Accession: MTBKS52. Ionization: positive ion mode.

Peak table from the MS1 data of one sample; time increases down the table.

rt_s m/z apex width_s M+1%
804 473.275 1.0e1 10 -
804 138.975 1.0e1 4 -
804 457.250 7.1e0 4 -
804 282.907 5.1e0 3 -
805 290.612 1.4e1 4 -
805 140.995 3.5e1 6 -
805 101.074 1.3e1 7 -
805 482.418 1.2e1 4 -
805 149.025 7.1e0 4 -
806 143.961 4.1e1 4 -
806 137.971 1.3e1 7 -
806 113.519 4.1e0 2 -
806 158.971 3.4e1 4 -
806 300.984 9.1e0 6 -
807 141.960 2.7e1 5 -
807 491.283 1.6e1 6 -
807 111.117 6.1e0 6 -
807 247.898 3.9e0 4 -
807 140.999 3.3e1 9 -
807 965.545 1.2e1 4 -
807 128.953 1.0e1 8 -
807 125.969 8.1e0 4 -
808 270.100 3.1e1 5 -
808 113.018 3.0e1 16 -
808 114.017 9.4e0 5 -
809 158.965 2.5e1 10 -
809 506.252 8.1e0 4 -
810 153.981 9.1e0 7 -
811 483.280 3.0e1 6 -
811 138.981 8.5e0 7 -
811 435.254 8.1e0 5 -
811 111.980 8.7e0 4 -
811 147.963 6.1e0 5 -
812 115.969 2.8e1 17 -
812 243.893 2.7e1 5 -
812 186.973 3.5e1 6 -
813 223.992 2.3e1 6 -
813 207.021 4.1e0 5 -
814 241.893 2.7e1 5 -
814 100.956 9.1e0 3 -
815 141.961 3.2e1 7 -
815 270.103 2.1e1 6 -
815 291.614 1.3e1 4 -
815 101.504 1.2e1 4 -
815 138.981 1.1e1 3 -
815 102.130 7.8e0 6 -
815 195.996 5.6e0 4 -
816 166.000 1.4e1 6 -
816 288.900 4.1e0 3 -
816 101.077 1.5e1 5 -
816 639.137 1.4e1 4 -
816 100.015 1.3e1 4 -
816 578.201 1.1e1 5 -
816 291.110 6.1e0 4 -
817 505.265 3.4e1 4 -
817 142.991 1.6e1 12 -
817 286.900 1.2e1 4 -
817 542.181 9.1e0 5 -
817 108.516 3.0e0 4 -
818 466.286 2.1e1 4 -
818 337.282 2.9e1 4 -
819 154.972 1.4e1 4 -
819 505.257 3.6e1 5 -
819 145.960 1.9e1 4 -
820 241.884 1.9e1 3 -
820 537.188 1.5e1 7 -
820 100.966 6.1e0 3 -
821 137.969 1.0e1 7 -
821 101.014 9.1e0 4 -
821 102.507 4.1e0 4 -
821 111.116 3.0e0 4 -
822 141.001 3.4e1 6 -
823 117.967 1.2e1 5 -
824 101.075 2.0e1 10 -
824 468.406 9.1e0 6 -
824 102.126 8.1e0 5 -
824 483.282 2.9e1 4 -
824 245.886 2.1e1 5 -
824 147.957 4.1e0 6 -
825 101.511 1.2e1 9 -
825 178.996 7.1e0 6 -
826 271.104 1.0e1 5 -
826 270.100 2.3e1 4 -
826 417.249 1.3e1 4 -
827 112.520 3.7e1 48 -
827 790.590 1.0e1 4 -
827 619.458 5.1e0 5 -
828 702.557 1.1e1 5 -
828 752.547 5.1e0 4 -
828 483.293 2.2e1 2 -
828 178.996 7.1e0 6 -
829 243.887 3.4e1 8 -
829 751.529 7.1e0 6 -
829 149.031 5.1e0 4 -
830 526.439 7.9e0 4 -
830 182.200 4.1e0 5 -
831 245.883 1.7e1 5 -
831 483.280 1.6e1 2 -
831 165.995 1.6e1 7 -
831 795.570 7.1e0 4 57
831 145.956 2.0e1 4 -
831 117.964 1.0e1 8 -
832 115.967 2.8e1 9 -
832 284.919 2.1e1 7 -
832 746.570 1.1e1 4 -
832 703.534 4.1e0 6 -
833 422.387 6.1e0 6 -
833 100.013 2.3e1 8 -
833 113.968 2.3e1 3 -
834 791.584 6.1e0 5 -
834 124.972 3.0e0 4 -
835 140.995 4.1e1 3 -
835 795.540 1.1e1 5 -
835 101.011 1.0e1 11 -
835 452.401 7.1e0 9 -
836 182.972 3.8e1 7 -
836 284.922 2.0e1 3 -
836 178.994 8.1e0 6 -
836 156.988 1.0e1 3 -
837 186.984 2.8e1 6 -
837 438.413 1.0e1 2 -
837 250.872 6.1e0 2 -
837 716.559 3.0e0 4 -
837 101.076 2.2e1 3 -
837 338.275 4.1e0 4 -
838 658.531 1.3e1 4 -
838 608.608 5.1e0 5 -
838 686.552 4.1e0 4 -
838 145.960 2.4e1 5 -
838 169.999 4.1e0 3 -
839 113.019 3.5e1 21 -
839 110.023 1.7e1 2 -
839 790.593 1.1e1 3 -
839 102.127 7.1e0 3 -
839 146.979 6.1e0 6 -
839 245.889 2.2e1 5 -
839 795.567 8.1e0 5 -
840 115.971 2.5e1 11 -
840 614.483 1.2e1 5 -
840 125.968 9.1e0 4 -
840 482.420 6.1e0 4 -
841 539.178 5.7e0 5 -
841 102.509 3.0e0 6 -
841 491.170 4.1e0 5 -
842 284.916 2.3e1 8 -
842 158.966 2.0e1 14 -
842 391.818 6.1e0 4 -
842 112.919 3.0e0 6 -
842 795.567 8.1e0 5 -
843 243.888 3.8e1 4 -
843 113.967 1.4e1 4 -
843 564.558 6.0e0 6 -
843 628.574 4.1e0 4 -
843 648.659 3.0e0 4 -
844 243.892 3.9e1 6 -
844 142.991 1.7e1 4 -
844 487.360 9.1e0 6 -
844 575.429 5.1e0 4 -
844 540.474 6.8e0 4 -
845 311.264 3.0e1 3 -
845 117.964 1.1e1 5 -
845 570.464 1.0e1 3 -
845 110.019 2.0e1 10 -
845 125.971 7.8e0 6 -
845 101.509 7.1e0 7 -
846 115.966 1.7e1 11 -
847 113.017 3.6e1 21 -
847 245.888 2.5e1 4 -
847 290.614 1.3e1 3 -
847 578.207 1.0e1 3 -
847 526.450 8.1e0 5 -
848 746.576 1.0e1 4 -
848 154.967 1.0e1 6 -
848 716.552 5.1e0 4 -
848 646.635 5.1e0 6 -
848 271.104 1.7e1 4 -
848 286.913 1.3e1 6 -
849 715.216 7.1e0 3 -
849 146.980 6.9e0 4 -
849 642.114 3.0e0 3 -
849 280.243 1.4e1 6 -
849 101.010 1.1e1 6 -
849 111.633 4.1e0 5 -
850 483.280 2.1e1 6 -
850 639.156 1.8e1 5 -
850 467.291 1.3e1 4 -
850 378.361 8.0e0 4 -
850 179.002 6.1e0 6 -
850 140.998 3.9e1 5 -
851 541.200 3.3e1 8 -
851 241.891 2.2e1 4 -
851 113.965 1.2e1 4 -
851 588.545 7.1e0 8 -
851 596.616 6.1e0 4 -
851 245.880 1.9e1 6 -
851 156.996 1.3e1 7 -
851 128.954 8.1e0 4 -
851 337.153 8.1e0 2 -
851 453.801 5.1e0 3 -
852 484.281 8.1e0 4 -
